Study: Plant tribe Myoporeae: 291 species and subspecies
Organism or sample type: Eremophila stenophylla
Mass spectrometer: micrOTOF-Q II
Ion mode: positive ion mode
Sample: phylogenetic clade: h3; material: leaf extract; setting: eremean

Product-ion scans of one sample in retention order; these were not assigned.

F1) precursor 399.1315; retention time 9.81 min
m/z | norm. int.
139.070 | 21
151.074 | 58
165.055 | 57
166.056 | 10
167.068 | 17
175.074 | 16
177.089 | 38
181.094 | 8
189.092 | 41
190.062 | 7
193.047 | 14
205.085 | 37
215.071 | 13
217.086 | 22
219.108 | 10
233.085 | 12
293.123 | 9
294.123 | 21
298.108 | 10
305.116 | 30
306.125 | 27
307.122 | 7
310.116 | 13
311.123 | 13
321.107 | 17
322.120 | 18
325.144 | 100
325.222 | 21
326.156 | 12
335.131 | 10
337.132 | 15
349.108 | 34
350.107 | 28
353.140 | 21
353.208 | 7
381.126 | 11

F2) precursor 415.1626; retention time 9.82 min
m/z | norm. int.
139.076 | 6
151.074 | 26
151.137 | 2
152.078 | 3
165.055 | 43
166.058 | 10
167.073 | 5
175.082 | 2
177.090 | 2
181.086 | 100
182.089 | 9
186.066 | 3
189.092 | 31
190.099 | 3
191.070 | 2
195.064 | 4
205.086 | 3
206.062 | 3
209.082 | 11
210.089 | 3
217.085 | 17
218.091 | 3
219.105 | 8
220.105 | 3
249.081 | 3
324.131 | 8
325.141 | 2
335.131 | 4
338.145 | 4
354.148 | 4
355.149 | 3
369.180 | 3
385.162 | 12
386.165 | 6
397.164 | 3
398.143 | 2

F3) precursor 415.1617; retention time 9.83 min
m/z | norm. int.
137.060 | 3
148.066 | 2
151.075 | 23
165.056 | 45
166.062 | 4
167.073 | 3
174.084 | 2
179.067 | 4
181.087 | 100
182.088 | 14
183.090 | 3
186.058 | 2
189.091 | 33
189.147 | 2
190.102 | 3
191.100 | 4
195.067 | 3
205.084 | 3
209.083 | 13
217.087 | 22
218.089 | 3
219.106 | 7
221.088 | 4
229.090 | 2
247.096 | 3
249.120 | 2
324.141 | 7
335.124 | 2
337.147 | 3
354.140 | 5
354.185 | 4
369.165 | 2
385.173 | 8
386.163 | 3
386.226 | 4
397.161 | 2

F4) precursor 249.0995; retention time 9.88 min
m/z | norm. int.
81.034 | 100
82.037 | 5
117.074 | 7
135.110 | 6
136.054 | 6
138.070 | 7
145.064 | 5
148.054 | 11
149.054 | 6
149.093 | 5
161.064 | 5
163.097 | 6
168.079 | 5
181.085 | 73
182.091 | 8
188.078 | 15
189.038 | 7
189.085 | 8
189.137 | 5
190.092 | 5
191.104 | 10
204.087 | 5
218.086 | 7
219.097 | 6

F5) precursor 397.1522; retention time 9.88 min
m/z | norm. int.
151.074 | 29
165.056 | 16
177.084 | 12
179.071 | 12
188.083 | 30
189.090 | 22
201.088 | 9
204.078 | 13
209.079 | 37
217.088 | 10
219.105 | 71
220.113 | 12
231.102 | 12
283.100 | 9
293.111 | 9
298.120 | 63
299.094 | 15
299.130 | 20
300.119 | 10
305.110 | 9
306.115 | 11
314.114 | 62
315.119 | 11
321.111 | 16
325.169 | 12
329.139 | 67
330.138 | 14
335.126 | 100
336.131 | 85
337.136 | 29
338.146 | 21
352.138 | 14
353.124 | 12
354.155 | 16
367.149 | 24
379.159 | 14

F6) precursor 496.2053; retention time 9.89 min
m/z | norm. int.
99.042 | 5
176.081 | 9
177.095 | 3
181.103 | 3
192.077 | 5
195.062 | 32
197.088 | 3
204.076 | 3
205.099 | 3
207.101 | 100
208.104 | 13
209.093 | 3
219.098 | 10
220.103 | 3
221.118 | 4
231.104 | 6
249.113 | 11
255.088 | 5
256.082 | 3
267.125 | 38
268.136 | 3

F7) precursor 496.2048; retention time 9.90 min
m/z | norm. int.
99.046 | 3
159.145 | 2
176.084 | 8
177.096 | 4
192.080 | 6
195.062 | 19
196.065 | 3
204.079 | 3
207.102 | 100
207.234 | 3
208.107 | 10
219.093 | 3
231.110 | 5
237.120 | 3
249.119 | 8
250.130 | 3
267.123 | 29
268.124 | 4
293.103 | 3

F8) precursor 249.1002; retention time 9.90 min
m/z | norm. int.
81.033 | 100
82.038 | 4
121.062 | 4
132.089 | 3
137.056 | 3
145.061 | 4
148.048 | 14
160.077 | 4
161.048 | 4
173.055 | 4
175.082 | 4
181.086 | 57
182.088 | 14
188.089 | 9
190.091 | 7
191.106 | 9

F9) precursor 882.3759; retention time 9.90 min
m/z | norm. int.
151.079 | 3
181.083 | 5
181.146 | 2
219.100 | 2
247.099 | 5
249.113 | 100
250.119 | 14
277.107 | 3
295.142 | 2
296.172 | 2
329.138 | 8
330.139 | 4
367.152 | 9
369.173 | 3
370.165 | 3
397.162 | 16
398.166 | 5
398.233 | 3
415.170 | 25
415.268 | 5
416.181 | 12
416.250 | 4
450.226 | 3

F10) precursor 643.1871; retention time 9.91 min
m/z | norm. int.
99.043 | 3
119.087 | 6
121.101 | 5
131.077 | 5
147.084 | 5
149.093 | 9
167.089 | 4
261.111 | 40
262.111 | 4
279.123 | 4
289.107 | 8
296.732 | 3
301.071 | 100
302.071 | 15
307.116 | 35
308.118 | 10
325.070 | 4
325.137 | 9
343.134 | 46
344.138 | 10
344.202 | 6
345.142 | 4

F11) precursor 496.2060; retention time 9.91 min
m/z | norm. int.
81.036 | 3
99.045 | 9
176.088 | 6
192.073 | 5
195.065 | 17
204.079 | 3
205.098 | 4
207.103 | 100
208.102 | 14
219.103 | 4
231.093 | 4
249.111 | 11
250.122 | 2
267.009 | 3
267.122 | 26
268.128 | 9
429.147 | 2

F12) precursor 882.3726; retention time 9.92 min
m/z | norm. int.
151.074 | 5
151.104 | 2
181.090 | 4
219.097 | 7
219.177 | 3
220.104 | 3
229.087 | 3
247.106 | 3
249.111 | 100
250.115 | 11
277.114 | 11
278.113 | 6
329.141 | 14
367.154 | 11
368.156 | 3
369.160 | 3
397.160 | 24
398.174 | 9
415.175 | 31
415.284 | 3
416.173 | 6
417.175 | 4
450.226 | 4
532.630 | 3
574.428 | 3
779.367 | 2

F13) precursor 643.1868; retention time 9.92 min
m/z | norm. int.
81.070 | 8
105.030 | 4
119.081 | 8
143.040 | 5
147.082 | 13
149.096 | 11
167.118 | 5
199.111 | 4
243.094 | 6
244.101 | 4
261.112 | 38
263.085 | 5
279.121 | 13
301.067 | 100
302.077 | 20
303.069 | 5
307.116 | 45
308.117 | 12
325.128 | 26
326.138 | 9
343.138 | 55
344.163 | 7

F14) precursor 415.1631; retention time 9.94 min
m/z | norm. int.
81.033 | 3
139.076 | 3
151.075 | 70
152.079 | 8
165.054 | 21
166.060 | 7
177.091 | 9
179.070 | 81
180.071 | 9
181.086 | 100
182.090 | 9
189.092 | 6
191.073 | 6
195.068 | 3
201.093 | 3
209.081 | 32
210.082 | 5
217.086 | 5
219.102 | 18
220.105 | 3
221.108 | 4
247.098 | 4
249.113 | 5
277.115 | 3
335.129 | 5
336.134 | 4
338.151 | 6
348.132 | 6
365.144 | 5
366.145 | 3
367.156 | 3
369.167 | 9
370.168 | 4
379.151 | 8
385.160 | 3
397.169 | 12

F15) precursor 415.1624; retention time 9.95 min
m/z | norm. int.
151.076 | 58
152.080 | 5
165.055 | 23
166.062 | 5
167.071 | 3
177.091 | 8
179.070 | 87
180.074 | 7
181.086 | 100
182.090 | 11
189.092 | 4
191.073 | 3
191.105 | 4
205.086 | 2
209.081 | 12
210.083 | 2
217.086 | 3
219.103 | 20
221.083 | 3
221.118 | 3
231.099 | 2
247.098 | 4
249.114 | 5
277.107 | 3
335.124 | 4
336.132 | 4
338.148 | 5
348.134 | 5
352.132 | 3
365.138 | 4
366.149 | 4
367.155 | 2
369.171 | 8
379.153 | 7
397.164 | 8
398.163 | 3

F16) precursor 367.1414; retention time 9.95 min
m/z | norm. int.
75.041 | 3
105.062 | 4
151.076 | 6
200.078 | 5
261.081 | 4
289.095 | 5
291.120 | 8
292.112 | 6
293.131 | 7
305.115 | 32
306.084 | 6
307.123 | 5
320.104 | 14
321.118 | 30
322.116 | 10
335.129 | 100
335.247 | 4
336.136 | 85
337.128 | 17
338.119 | 4
339.171 | 4
352.123 | 15
353.130 | 9
354.197 | 4

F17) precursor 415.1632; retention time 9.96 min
m/z | norm. int.
81.032 | 3
151.075 | 59
152.079 | 7
165.055 | 21
166.061 | 4
167.072 | 4
175.074 | 3
177.092 | 8
179.071 | 84
180.073 | 10
181.087 | 100
182.090 | 11
189.092 | 3
191.105 | 3
205.083 | 2
207.101 | 3
209.080 | 8
219.103 | 17
220.104 | 4
247.099 | 3
249.112 | 5
277.110 | 3
335.128 | 3
336.133 | 3
338.147 | 5
348.140 | 2
352.127 | 2
365.141 | 3
366.144 | 3
367.152 | 3
369.167 | 7
370.170 | 2
379.152 | 6
383.148 | 2
385.160 | 2
397.163 | 9

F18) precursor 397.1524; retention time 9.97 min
m/z | norm. int.
75.045 | 2
151.076 | 2
179.072 | 2
181.086 | 2
189.091 | 19
190.094 | 4
201.092 | 2
209.081 | 3
219.100 | 2
229.082 | 1
291.102 | 3
292.108 | 2
293.117 | 2
294.122 | 1
298.119 | 8
299.111 | 3
305.117 | 14
306.120 | 2
314.114 | 9
315.120 | 2
320.104 | 6
321.108 | 13
322.110 | 2
329.139 | 6
330.139 | 1
335.127 | 100
336.135 | 77
337.138 | 13
338.150 | 3
352.131 | 16
353.132 | 4
366.150 | 2
367.153 | 20
368.158 | 5
369.168 | 1
379.151 | 2

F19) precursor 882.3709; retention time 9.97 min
m/z | norm. int.
151.076 | 14
152.079 | 2
179.074 | 2
181.090 | 7
189.090 | 1
209.089 | 2
219.101 | 28
220.103 | 5
247.094 | 2
249.113 | 17
250.119 | 2
277.107 | 57
278.109 | 9
329.138 | 8
330.140 | 1
330.180 | 1
335.133 | 1
367.156 | 17
368.160 | 4
369.170 | 3
387.188 | 1
397.164 | 25
398.169 | 7
399.198 | 1
413.145 | 1
415.175 | 100
415.330 | 2
416.179 | 24
417.180 | 5
433.187 | 4
434.187 | 1

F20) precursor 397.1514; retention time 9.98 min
m/z | norm. int.
75.045 | 1
151.080 | 2
179.070 | 2
181.085 | 2
189.092 | 20
190.097 | 2
201.091 | 1
209.081 | 3
219.104 | 2
229.086 | 1
291.101 | 3
292.114 | 1
293.108 | 1
298.120 | 6
299.117 | 1
305.118 | 13
306.129 | 2
314.117 | 6
315.117 | 2
320.108 | 4
321.112 | 13
322.117 | 4
329.137 | 6
335.128 | 100
336.134 | 71
337.137 | 19
338.148 | 2
339.152 | 1
352.129 | 16
353.133 | 4
354.139 | 1
366.141 | 1
367.154 | 24
368.156 | 5
369.161 | 2
379.151 | 1

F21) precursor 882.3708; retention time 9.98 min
m/z | norm. int.
81.033 | 1
151.077 | 9
165.055 | 2
167.069 | 2
179.068 | 2
181.086 | 6
182.090 | 1
189.095 | 2
197.076 | 1
219.101 | 29
220.104 | 3
247.094 | 3
248.091 | 1
249.112 | 14
250.113 | 2
277.107 | 59
278.115 | 11
279.117 | 1
329.140 | 9
330.142 | 2
367.154 | 15
368.154 | 5
369.173 | 2
387.191 | 1
397.165 | 28
398.170 | 8
399.166 | 2
415.175 | 100
416.180 | 25
417.185 | 3
433.188 | 4
434.191 | 1

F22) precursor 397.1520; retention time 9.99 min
m/z | norm. int.
151.074 | 2
174.067 | 2
179.068 | 2
181.084 | 1
189.092 | 16
190.094 | 3
201.091 | 1
209.080 | 4
219.106 | 1
229.084 | 1
291.098 | 4
292.106 | 2
293.115 | 1
298.119 | 6
299.106 | 1
305.116 | 11
306.121 | 3
314.113 | 6
319.093 | 2
320.104 | 6
321.112 | 14
322.116 | 3
329.136 | 6
330.141 | 1
335.127 | 100
336.135 | 74
337.134 | 16
338.144 | 4
351.151 | 1
352.131 | 15
353.132 | 4
366.148 | 1
367.153 | 23
368.158 | 6
369.162 | 2
379.150 | 1

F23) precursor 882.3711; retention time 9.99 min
m/z | norm. int.
151.075 | 17
152.077 | 2
165.053 | 1
167.070 | 3
179.069 | 2
181.087 | 6
182.102 | 2
189.089 | 2
197.081 | 1
209.076 | 2
218.121 | 1
219.100 | 39
220.105 | 4
247.094 | 3
249.112 | 13
250.114 | 1
277.106 | 64
278.110 | 10
279.107 | 1
329.137 | 10
330.140 | 2
365.187 | 1
367.153 | 16
368.151 | 6
369.169 | 2
385.193 | 1
397.165 | 39
398.168 | 8
399.174 | 1
415.175 | 100
416.175 | 29
416.317 | 1
417.172 | 3
433.186 | 5
434.215 | 1
450.205 | 1

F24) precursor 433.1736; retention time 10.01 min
m/z | norm. int.
151.074 | 99
152.081 | 8
165.055 | 46
166.058 | 13
174.074 | 7
177.090 | 19
181.085 | 65
182.088 | 10
189.092 | 14
190.090 | 8
191.105 | 15
192.069 | 7
195.066 | 100
196.067 | 19
201.090 | 8
202.102 | 11
203.103 | 25
204.075 | 18
205.082 | 13
211.097 | 8
217.085 | 19
218.091 | 9
219.099 | 31
220.119 | 8
231.100 | 13
233.115 | 7
235.099 | 16
247.100 | 22
277.109 | 6
354.147 | 11
355.146 | 6
359.829 | 8
367.146 | 8
369.165 | 11
415.194 | 11
415.350 | 7

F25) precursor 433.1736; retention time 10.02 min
m/z | norm. int.
81.034 | 10
151.074 | 97
152.081 | 16
161.104 | 6
165.056 | 52
166.061 | 13
167.073 | 7
169.087 | 8
175.074 | 8
177.090 | 15
181.086 | 48
189.097 | 11
190.087 | 8
191.104 | 10
195.064 | 100
196.067 | 9
197.079 | 9
197.108 | 8
203.109 | 15
204.080 | 9
204.111 | 6
205.085 | 20
207.096 | 6
217.089 | 20
218.089 | 7
219.098 | 38
231.102 | 10
233.112 | 12
235.099 | 10
247.096 | 44
265.107 | 6
354.147 | 10
354.251 | 6
366.145 | 10
385.168 | 13
415.177 | 8

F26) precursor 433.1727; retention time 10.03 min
m/z | norm. int.
81.033 | 6
151.076 | 55
152.079 | 7
161.091 | 7
165.054 | 61
166.058 | 11
167.070 | 9
177.092 | 9
181.087 | 49
182.087 | 8
189.089 | 13
190.090 | 6
191.073 | 5
195.065 | 100
196.068 | 18
202.096 | 5
203.106 | 16
204.079 | 10
205.089 | 8
217.086 | 24
219.100 | 11
219.146 | 6
233.112 | 5
235.092 | 10
235.131 | 5
247.096 | 31
277.103 | 5
336.129 | 5
354.154 | 6
366.147 | 11
367.154 | 7
369.155 | 5
379.157 | 5
385.161 | 15
415.176 | 11
416.179 | 6

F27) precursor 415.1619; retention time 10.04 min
m/z | norm. int.
136.051 | 1
151.075 | 100
152.079 | 9
165.055 | 13
166.062 | 3
177.094 | 1
179.070 | 19
180.076 | 2
181.086 | 34
182.090 | 4
188.082 | 2
189.092 | 3
190.094 | 1
195.065 | 13
196.067 | 1
209.078 | 1
217.084 | 2
219.102 | 9
220.103 | 2
247.096 | 3
249.110 | 3
354.145 | 1
369.169 | 1
379.155 | 2
385.164 | 8
386.167 | 2
397.163 | 2

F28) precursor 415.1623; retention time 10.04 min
m/z | norm. int.
151.075 | 100
152.079 | 7
165.055 | 12
166.063 | 3
167.071 | 1
177.092 | 2
179.070 | 12
180.074 | 2
181.086 | 28
182.089 | 3
188.082 | 2
189.090 | 3
195.065 | 11
209.082 | 1
217.086 | 2
219.102 | 8
220.109 | 1
247.095 | 4
249.112 | 3
379.159 | 1
385.164 | 9
386.166 | 2
397.166 | 1

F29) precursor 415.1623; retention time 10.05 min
m/z | norm. int.
151.075 | 100
152.078 | 10
165.055 | 15
166.060 | 4
177.091 | 1
179.070 | 11
180.072 | 1
181.086 | 30
182.089 | 3
188.083 | 2
189.090 | 4
190.094 | 1
195.065 | 13
209.082 | 1
217.083 | 2
219.102 | 9
220.106 | 1
247.095 | 3
249.112 | 3
354.141 | 1
379.157 | 1
385.164 | 9
386.164 | 2
397.167 | 1

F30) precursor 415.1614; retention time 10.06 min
m/z | norm. int.
151.075 | 100
152.079 | 9
165.055 | 17
166.060 | 5
179.071 | 10
180.072 | 1
181.086 | 30
182.089 | 3
188.081 | 2
189.091 | 3
195.065 | 13
196.070 | 1
217.085 | 3
219.102 | 9
220.105 | 1
247.096 | 4
249.110 | 4
379.152 | 2
385.164 | 10
386.164 | 2
397.164 | 1
